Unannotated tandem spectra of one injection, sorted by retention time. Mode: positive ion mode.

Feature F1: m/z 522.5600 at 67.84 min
504.604 = 100 / 272.325 = 65 / 300.366 = 58.

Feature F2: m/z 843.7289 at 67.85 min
184.003 = 100 / 825.908 = 91 / 824.967 = 10 / 826.851 = 8 / 807.972 = 7 / 783.869 = 6 / 787.817 = 4 / 524.553 = 3 / 523.634 = 3 / 811.952 = 3.

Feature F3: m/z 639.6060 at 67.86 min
201.076 = 100 / 621.686 = 39 / 173.080 = 29 / 622.739 = 23 / 604.646 = 14 / 620.790 = 9 / 243.134 = 8 / 219.090 = 8 / 158.111 = 7 / 145.161 = 5.

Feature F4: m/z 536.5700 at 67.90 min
519.205 = 100 / 503.324 = 33 / 281.129 = 19.

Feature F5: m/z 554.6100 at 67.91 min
554.613 = 100 / 297.334 = 29 / 296.331 = 22 / 535.600 = 15 / 536.604 = 5 / 298.337 = 4 / 301.329 = 3 / 300.326 = 3.

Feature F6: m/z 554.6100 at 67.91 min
535.971 = 100 / 537.016 = 3.

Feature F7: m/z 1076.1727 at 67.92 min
524.574 = 100 / 552.606 = 98 / 553.609 = 81 / 525.578 = 75 / 538.590 = 14 / 539.593 = 12 / 296.330 = 8 / 268.299 = 3 / 297.334 = 3.

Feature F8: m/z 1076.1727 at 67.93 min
552.669 = 100 / 524.702 = 89 / 538.699 = 12 / 553.455 = 5 / 525.682 = 3.

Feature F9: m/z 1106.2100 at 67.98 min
553.609 = 100 / 552.606 = 51 / 554.612 = 50 / 296.330 = 4 / 297.333 = 2.

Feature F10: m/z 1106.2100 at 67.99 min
553.762 = 100 / 552.840 = 55 / 554.699 = 52.

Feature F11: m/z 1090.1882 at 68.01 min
552.606 = 100 / 538.590 = 98 / 553.609 = 12 / 539.594 = 12 / 296.330 = 7 / 282.315 = 2.

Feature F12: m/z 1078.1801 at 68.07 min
553.609 = 100 / 525.578 = 94 / 554.613 = 53 / 524.575 = 51 / 526.582 = 46 / 552.606 = 45 / 296.330 = 7 / 297.334 = 5 / 268.299 = 3.

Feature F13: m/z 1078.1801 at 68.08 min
553.714 = 100 / 525.689 = 88 / 552.760 = 55 / 524.719 = 53 / 554.668 = 48 / 526.656 = 40.

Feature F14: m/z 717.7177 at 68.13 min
661.720 = 100 / 699.808 = 95 / 698.834 = 26 / 700.750 = 13 / 576.634 = 11 / 657.730 = 10 / 265.240 = 10 / 369.436 = 9 / 671.795 = 8 / 681.946 = 7.

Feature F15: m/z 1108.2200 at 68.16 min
554.612 = 100 / 555.615 = 67 / 553.609 = 63 / 556.618 = 17 / 552.605 = 17 / 297.333 = 4 / 296.329 = 2.

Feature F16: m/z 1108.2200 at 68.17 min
554.750 = 100 / 553.785 = 67 / 555.731 = 66 / 556.715 = 17 / 552.809 = 16.

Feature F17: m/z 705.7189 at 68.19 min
687.813 = 100 / 686.832 = 23 / 574.739 = 18 / 688.816 = 15 / 184.002 = 13 / 669.837 = 12 / 579.475 = 12 / 645.613 = 10 / 673.859 = 7 / 647.815 = 6.

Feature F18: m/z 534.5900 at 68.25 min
534.597 = 100 / 296.331 = 1.

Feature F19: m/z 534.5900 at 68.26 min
296.626 = 100 / 297.592 = 23 / 506.971 = 8.

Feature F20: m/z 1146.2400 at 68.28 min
594.757 = 100 / 552.696 = 53 / 1128.140 = 8 / 759.766 = 7 / 593.751 = 4 / 1114.116 = 3 / 608.860 = 3.

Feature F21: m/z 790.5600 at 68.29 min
605.645 = 100 / 184.056 = 18 / 519.527 = 13 / 773.795 = 11 / 772.878 = 11 / 547.541 = 9 / 649.659 = 9 / 549.659 = 8 / 521.551 = 8 / 771.894 = 6.

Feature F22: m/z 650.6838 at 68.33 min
592.777 = 100 / 632.808 = 85 / 633.748 = 25 / 323.384 = 21 / 295.332 = 17 / 631.783 = 10 / 615.755 = 9 / 326.369 = 6 / 356.436 = 6 / 604.815 = 6.

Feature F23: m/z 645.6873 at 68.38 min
627.760 = 100 / 587.708 = 14 / 628.774 = 11 / 603.699 = 9 / 626.876 = 8 / 609.702 = 7 / 561.760 = 7 / 393.424 = 6 / 519.672 = 6 / 477.533 = 5.

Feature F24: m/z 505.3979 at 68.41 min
487.450 = 100 / 488.323 = 12 / 421.486 = 8 / 403.495 = 8 / 463.350 = 6 / 447.262 = 6 / 496.842 = 6 / 445.392 = 5 / 151.105 = 5 / 469.425 = 5.

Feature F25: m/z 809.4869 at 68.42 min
184.073 = 100 / 626.582 = 13 / 185.076 = 12 / 146.981 = 11 / 750.582 = 4 / 95.085 = 3 / 125.000 = 3 / 97.101 = 3 / 109.101 = 3 / 604.539 = 2.

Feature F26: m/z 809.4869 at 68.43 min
435.502 = 100 / 750.691 = 88 / 791.891 = 54 / 417.504 = 37 / 791.001 = 36 / 749.740 = 28 / 792.627 = 27 / 184.078 = 24 / 339.983 = 12 / 753.834 = 12.

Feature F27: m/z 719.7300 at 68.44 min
701.842 = 100 / 578.631 = 62 / 700.843 = 32 / 702.818 = 19 / 662.796 = 16 / 663.691 = 16 / 683.863 = 14 / 659.752 = 12 / 184.094 = 10 / 661.735 = 9.

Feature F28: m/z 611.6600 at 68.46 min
356.113 = 100 / 355.126 = 93 / 357.151 = 45 / 593.801 = 36 / 592.820 = 19 / 372.290 = 13 / 373.382 = 11 / 578.181 = 8 / 594.702 = 7 / 281.062 = 5.

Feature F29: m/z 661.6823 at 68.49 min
643.816 = 100 / 625.778 = 19 / 642.968 = 15 / 603.742 = 12 / 644.819 = 7 / 601.726 = 6 / 619.773 = 6 / 629.786 = 6 / 605.675 = 5 / 577.687 = 4.

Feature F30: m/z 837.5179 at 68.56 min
654.613 = 100 / 778.605 = 42 / 184.073 = 37 / 146.981 = 15 / 655.619 = 6 / 781.651 = 6 / 95.085 = 5 / 340.003 = 4 / 109.101 = 4 / 185.076 = 4.

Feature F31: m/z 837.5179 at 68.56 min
778.749 = 100 / 445.527 = 95 / 820.034 = 26 / 340.023 = 24 / 820.738 = 20 / 462.942 = 15 / 781.848 = 10 / 777.814 = 9 / 819.133 = 6 / 652.776 = 5.

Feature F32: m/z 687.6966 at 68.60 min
669.838 = 100 / 555.732 = 31 / 554.740 = 15 / 556.736 = 13 / 669.039 = 13 / 561.663 = 10 / 547.613 = 10 / 603.753 = 10 / 519.606 = 10 / 533.659 = 9.

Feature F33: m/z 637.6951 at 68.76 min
619.718 = 100 / 591.713 = 94 / 620.694 = 75 / 581.359 = 57 / 259.155 = 23 / 618.820 = 14 / 609.683 = 9 / 602.834 = 9 / 367.342 = 7 / 567.735 = 7.

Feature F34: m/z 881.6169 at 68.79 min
881.618 = 100 / 455.197 = 27 / 581.338 = 12 / 184.073 = 10 / 511.260 = 10 / 399.135 = 7 / 657.369 = 6 / 531.228 = 6 / 637.400 = 6 / 147.117 = 5.

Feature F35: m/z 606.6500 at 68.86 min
340.393 = 100 / 284.320 = 77 / 300.362 = 14 / 356.412 = 14 / 588.758 = 12 / 312.372 = 6 / 341.043 = 5 / 589.734 = 5 / 284.954 = 4 / 326.378 = 3.

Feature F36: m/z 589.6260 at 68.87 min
571.711 = 100 / 421.480 = 13 / 463.509 = 12 / 505.693 = 12 / 407.440 = 11 / 449.502 = 10 / 379.413 = 10 / 348.386 = 9 / 572.685 = 9 / 351.408 = 8.

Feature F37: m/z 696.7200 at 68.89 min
678.853 = 100 / 579.751 = 34 / 679.702 = 25 / 677.846 = 20 / 578.751 = 14 / 661.821 = 13 / 638.788 = 13 / 412.463 = 9 / 631.858 = 8 / 191.081 = 8.

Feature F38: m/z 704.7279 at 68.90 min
686.839 = 100 / 687.802 = 32 / 685.858 = 16 / 184.040 = 13 / 668.881 = 10 / 646.915 = 6 / 579.561 = 6 / 644.923 = 5 / 669.759 = 4 / 672.937 = 4.

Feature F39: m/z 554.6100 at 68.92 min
554.613 = 100 / 297.334 = 31 / 296.331 = 23 / 535.600 = 14 / 536.604 = 6 / 298.337 = 5 / 301.329 = 4 / 300.325 = 3.

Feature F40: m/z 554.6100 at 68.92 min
535.877 = 100 / 536.857 = 6.

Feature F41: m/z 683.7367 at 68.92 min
553.609 = 100 / 552.606 = 20 / 132.138 = 19 / 133.141 = 4.

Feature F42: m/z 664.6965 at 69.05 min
608.525 = 100 / 646.834 = 42 / 629.729 = 25 / 647.771 = 19 / 607.720 = 15 / 552.456 = 13 / 606.924 = 6 / 551.431 = 4 / 611.759 = 3 / 628.895 = 3.

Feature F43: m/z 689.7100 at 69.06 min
671.843 = 100 / 653.841 = 32 / 670.917 = 22 / 631.858 = 13 / 672.790 = 8 / 321.308 = 7 / 629.734 = 5 / 657.846 = 5 / 613.753 = 5 / 633.803 = 4.

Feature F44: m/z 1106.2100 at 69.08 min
553.609 = 100 / 554.612 = 50 / 552.606 = 48 / 296.330 = 3 / 297.334 = 3.

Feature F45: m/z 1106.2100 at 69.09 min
553.749 = 100 / 552.807 = 51 / 554.694 = 50 / 555.338 = 3.

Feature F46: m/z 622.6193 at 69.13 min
267.267 = 100 / 323.330 = 86 / 282.315 = 64 / 370.330 = 24 / 300.325 = 19 / 103.039 = 11 / 356.388 = 11 / 298.310 = 8 / 328.356 = 8 / 592.633 = 7.

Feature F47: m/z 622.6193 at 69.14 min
323.343 = 100 / 267.270 = 92 / 605.707 = 77 / 604.656 = 75 / 282.309 = 60 / 300.328 = 45 / 356.427 = 33 / 354.385 = 13 / 592.814 = 12 / 591.775 = 8.

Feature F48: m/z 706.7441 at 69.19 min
671.851 = 100 / 688.881 = 48 / 689.828 = 40 / 653.877 = 14 / 671.104 = 12 / 184.062 = 11 / 687.874 = 11 / 382.404 = 8 / 672.823 = 7 / 324.366 = 6.

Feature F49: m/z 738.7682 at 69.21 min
720.873 = 100 / 607.759 = 31 / 721.814 = 29 / 703.834 = 26 / 682.757 = 23 / 673.770 = 22 / 680.902 = 20 / 378.348 = 18 / 606.819 = 15 / 685.849 = 14.

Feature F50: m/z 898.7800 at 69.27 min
881.885 = 100 / 601.608 = 33 / 600.651 = 30 / 881.262 = 24 / 599.703 = 12 / 863.911 = 5 / 551.605 = 5 / 598.635 = 3 / 602.602 = 3 / 467.449 = 3.

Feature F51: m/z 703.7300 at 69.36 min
685.823 = 100 / 684.899 = 18 / 667.824 = 18 / 184.018 = 15 / 671.812 = 7 / 647.751 = 6 / 645.769 = 6 / 643.757 = 6 / 686.780 = 5 / 661.784 = 5.

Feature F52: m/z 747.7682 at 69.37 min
729.895 = 100 / 606.675 = 85 / 184.078 = 29 / 730.896 = 15 / 711.969 = 10 / 687.896 = 10 / 729.042 = 9 / 715.832 = 6 / 185.016 = 5 / 605.712 = 5.

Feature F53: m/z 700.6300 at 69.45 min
683.708 = 100 / 682.818 = 92 / 681.857 = 41 / 568.760 = 35 / 569.790 = 20 / 554.719 = 15 / 642.710 = 15 / 567.823 = 11 / 572.679 = 9 / 641.719 = 9.

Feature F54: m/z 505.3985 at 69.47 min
487.576 = 100 / 447.488 = 10 / 253.080 = 10 / 151.191 = 7 / 123.135 = 7 / 283.164 = 6 / 496.959 = 6 / 421.493 = 6 / 281.344 = 6 / 431.422 = 5.

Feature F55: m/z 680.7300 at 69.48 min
663.873 = 100 / 662.852 = 77 / 661.979 = 44 / 624.769 = 26 / 201.121 = 25 / 324.401 = 21 / 622.789 = 17 / 644.809 = 13 / 645.846 = 12 / 327.393 = 11.

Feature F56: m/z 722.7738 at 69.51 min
705.821 = 100 / 705.025 = 59 / 687.855 = 48 / 704.005 = 18 / 669.911 = 12 / 647.833 = 10 / 662.856 = 7 / 364.290 = 6 / 686.904 = 6 / 664.724 = 5.

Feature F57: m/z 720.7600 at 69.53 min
184.073 = 100 / 702.748 = 6 / 123.116 = 4 / 95.085 = 3 / 97.101 = 3 / 109.101 = 3 / 111.116 = 2.

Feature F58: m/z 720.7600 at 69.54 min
703.859 = 100 / 703.080 = 68 / 685.933 = 29 / 702.142 = 15 / 184.111 = 9 / 579.736 = 7 / 662.878 = 7 / 367.417 = 7 / 283.284 = 5 / 381.449 = 5.

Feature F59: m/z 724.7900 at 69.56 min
706.875 = 100 / 689.842 = 17 / 688.896 = 13 / 364.293 = 7 / 705.960 = 7 / 707.785 = 6.

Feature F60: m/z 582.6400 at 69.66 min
563.937 = 100 / 564.841 = 5.

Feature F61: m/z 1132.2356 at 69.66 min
580.637 = 100 / 552.606 = 93 / 936.288 = 4 / 296.328 = 4 / 359.791 = 4 / 217.777 = 4 / 608.148 = 4 / 957.614 = 3 / 233.241 = 3 / 249.813 = 3.

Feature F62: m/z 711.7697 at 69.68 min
580.638 = 100 / 581.641 = 25 / 132.138 = 22.

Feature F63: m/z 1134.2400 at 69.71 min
581.640 = 100 / 553.609 = 92 / 582.643 = 53 / 552.606 = 48 / 580.637 = 44 / 554.612 = 42 / 296.331 = 4 / 297.333 = 4.

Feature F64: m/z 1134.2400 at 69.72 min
581.748 = 100 / 553.746 = 92 / 582.709 = 52 / 552.781 = 49 / 580.786 = 48 / 554.694 = 43.

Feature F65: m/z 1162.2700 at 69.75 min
581.641 = 100 / 582.644 = 49 / 580.638 = 48.

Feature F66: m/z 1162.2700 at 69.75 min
581.800 = 100 / 580.883 = 52 / 582.713 = 50 / 583.530 = 2.

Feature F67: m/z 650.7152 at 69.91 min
633.794 = 100 / 632.835 = 30 / 323.375 = 28 / 295.331 = 23 / 356.442 = 11 / 328.385 = 8 / 300.342 = 7 / 398.436 = 5 / 631.915 = 5 / 153.139 = 4.

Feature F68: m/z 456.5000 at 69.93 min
301.328 = 100 / 302.332 = 99 / 340.384 = 37 / 300.325 = 25 / 339.380 = 23 / 311.349 = 18 / 312.354 = 14 / 410.460 = 13 / 368.414 = 9 / 124.933 = 6.

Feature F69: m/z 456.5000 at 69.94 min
302.375 = 100 / 300.368 = 32 / 438.339 = 6 / 329.353 = 3 / 439.230 = 2 / 339.409 = 2.

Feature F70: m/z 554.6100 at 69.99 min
554.613 = 100 / 297.334 = 27 / 296.331 = 21 / 535.599 = 13 / 536.603 = 6 / 298.337 = 4 / 301.329 = 3 / 300.325 = 2.

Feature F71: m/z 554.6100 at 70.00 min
535.881 = 100 / 536.838 = 5.

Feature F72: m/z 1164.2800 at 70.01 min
582.643 = 100 / 581.640 = 69 / 583.647 = 63 / 580.637 = 15 / 584.649 = 15.

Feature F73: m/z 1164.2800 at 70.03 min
582.792 = 100 / 581.848 = 68 / 583.754 = 67 / 584.740 = 18 / 580.804 = 17.

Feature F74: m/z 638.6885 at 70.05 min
620.568 = 100 / 621.679 = 22 / 356.440 = 14 / 300.325 = 14 / 582.503 = 13 / 578.613 = 9 / 592.764 = 8 / 282.351 = 7 / 358.431 = 7 / 580.489 = 7.

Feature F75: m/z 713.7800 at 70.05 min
582.644 = 100 / 581.641 = 39 / 132.138 = 18 / 133.141 = 6 / 580.638 = 6.

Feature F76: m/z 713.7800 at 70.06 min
582.751 = 100 / 581.787 = 86 / 580.880 = 16 / 695.813 = 8 / 583.696 = 3 / 694.868 = 3.

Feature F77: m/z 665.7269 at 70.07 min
609.496 = 100 / 647.792 = 51 / 648.757 = 49 / 630.686 = 28 / 227.141 = 26 / 171.072 = 23 / 245.143 = 21 / 646.995 = 20 / 608.532 = 20 / 356.411 = 14.

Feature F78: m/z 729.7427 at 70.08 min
711.862 = 100 / 710.923 = 13 / 693.928 = 9 / 671.912 = 8 / 435.500 = 7 / 477.568 = 7 / 491.549 = 7 / 463.482 = 7 / 421.462 = 7 / 449.534 = 6.

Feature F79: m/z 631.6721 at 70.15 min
613.728 = 100 / 505.598 = 12 / 463.562 = 11 / 547.609 = 11 / 421.469 = 11 / 561.677 = 11 / 519.632 = 11 / 379.418 = 10 / 407.444 = 10 / 449.506 = 9.

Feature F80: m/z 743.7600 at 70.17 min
725.859 = 100 / 707.850 = 10 / 725.130 = 8 / 687.794 = 8 / 685.819 = 7 / 365.352 = 7 / 393.401 = 6 / 407.428 = 6 / 477.540 = 6 / 379.380 = 6.

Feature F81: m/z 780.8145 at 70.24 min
762.897 = 100 / 763.819 = 46 / 745.825 = 43 / 392.380 = 35 / 721.664 = 31 / 639.691 = 23 / 509.569 = 18 / 761.911 = 18 / 715.953 = 15 / 727.992 = 15.

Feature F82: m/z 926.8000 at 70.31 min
909.926 = 100 / 909.096 = 33 / 578.662 = 21 / 579.641 = 21 / 627.632 = 18 / 626.636 = 18 / 653.660 = 15 / 652.654 = 13 / 577.656 = 12 / 908.135 = 6.

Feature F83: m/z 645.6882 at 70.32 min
627.785 = 100 / 547.687 = 17 / 477.584 = 16 / 589.697 = 16 / 505.607 = 15 / 435.529 = 15 / 519.612 = 14 / 575.724 = 14 / 393.463 = 14 / 533.593 = 14.

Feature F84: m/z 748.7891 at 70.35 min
184.073 = 100 / 185.077 = 3 / 130.086 = 3 / 123.117 = 3 / 109.101 = 3 / 730.776 = 2 / 95.085 = 2 / 674.750 = 2 / 125.000 = 2.

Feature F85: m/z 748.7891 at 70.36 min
713.867 = 100 / 730.816 = 35 / 731.862 = 33 / 364.264 = 12 / 184.020 = 11 / 695.924 = 11 / 713.082 = 7 / 674.969 = 6 / 385.357 = 5 / 424.448 = 4.

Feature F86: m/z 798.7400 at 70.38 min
525.532 = 100 / 524.569 = 89 / 553.574 = 65 / 552.596 = 52 / 523.604 = 29 / 780.886 = 14 / 551.593 = 13 / 496.508 = 8 / 497.588 = 7 / 781.883 = 6.

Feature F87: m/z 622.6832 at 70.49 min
300.370 = 100 / 298.354 = 48 / 604.759 = 48 / 282.350 = 21 / 323.395 = 21 / 355.413 = 20 / 605.733 = 20 / 552.702 = 18 / 299.374 = 16 / 267.320 = 16.

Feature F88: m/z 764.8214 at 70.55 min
746.908 = 100 / 747.884 = 64 / 729.961 = 33 / 623.667 = 13 / 711.902 = 10 / 689.921 = 5 / 183.991 = 4 / 378.397 = 4 / 706.777 = 4 / 579.681 = 4.

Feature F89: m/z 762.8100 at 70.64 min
184.073 = 100 / 185.076 = 13 / 186.077 = 5.

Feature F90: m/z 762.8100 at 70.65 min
744.784 = 100 / 745.851 = 94 / 184.042 = 68 / 727.854 = 37 / 577.606 = 33 / 185.076 = 10 / 726.842 = 9 / 702.792 = 7 / 649.867 = 6 / 728.853 = 6.

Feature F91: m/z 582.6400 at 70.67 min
563.923 = 100 / 564.859 = 4.

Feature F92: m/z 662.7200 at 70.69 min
340.357 = 100 / 284.280 = 34 / 645.781 = 23 / 356.386 = 16 / 644.788 = 14 / 341.070 = 4 / 326.346 = 3 / 627.736 = 3 / 312.383 = 3 / 338.356 = 2.

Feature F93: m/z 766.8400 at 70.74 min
748.920 = 100 / 731.852 = 17 / 749.722 = 12 / 625.558 = 11 / 730.816 = 10 / 711.704 = 5 / 748.016 = 4.

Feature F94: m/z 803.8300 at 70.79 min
184.073 = 100 / 185.076 = 13 / 785.823 = 8 / 109.101 = 4 / 95.085 = 4 / 123.117 = 3 / 111.116 = 3 / 691.476 = 3 / 97.101 = 3 / 124.999 = 2.

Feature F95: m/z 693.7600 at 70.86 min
676.848 = 100 / 675.954 = 26 / 675.018 = 8 / 300.371 = 6 / 633.743 = 3 / 647.759 = 3.

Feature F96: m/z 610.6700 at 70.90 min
592.092 = 100 / 353.728 = 14 / 352.730 = 10 / 297.673 = 9 / 593.195 = 3.

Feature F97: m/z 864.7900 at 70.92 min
565.638 = 100 / 564.637 = 87 / 579.648 = 75 / 591.646 = 73 / 578.647 = 66 / 847.924 = 54 / 593.653 = 47 / 590.683 = 46 / 577.659 = 37 / 549.614 = 35.

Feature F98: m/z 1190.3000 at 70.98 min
609.671 = 100 / 581.640 = 97 / 610.674 = 55 / 580.637 = 51 / 608.668 = 49 / 582.643 = 47 / 296.330 = 19 / 352.392 = 15 / 297.333 = 13 / 353.396 = 11.

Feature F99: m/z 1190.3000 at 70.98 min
609.802 = 100 / 581.788 = 93 / 610.781 = 54 / 580.821 = 50 / 608.841 = 48 / 582.741 = 45.

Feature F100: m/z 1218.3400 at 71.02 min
609.671 = 100 / 610.675 = 51 / 608.668 = 50 / 296.330 = 2 / 352.392 = 2 / 591.661 = 2.

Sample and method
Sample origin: Homo sapiens
MS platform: LTQ Orbitrap Velos
Study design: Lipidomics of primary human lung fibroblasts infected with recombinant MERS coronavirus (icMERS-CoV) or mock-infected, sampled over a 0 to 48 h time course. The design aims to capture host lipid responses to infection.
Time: 48 h
Material: primary lung fibroblasts
Treatment: mock infection (control)
Method: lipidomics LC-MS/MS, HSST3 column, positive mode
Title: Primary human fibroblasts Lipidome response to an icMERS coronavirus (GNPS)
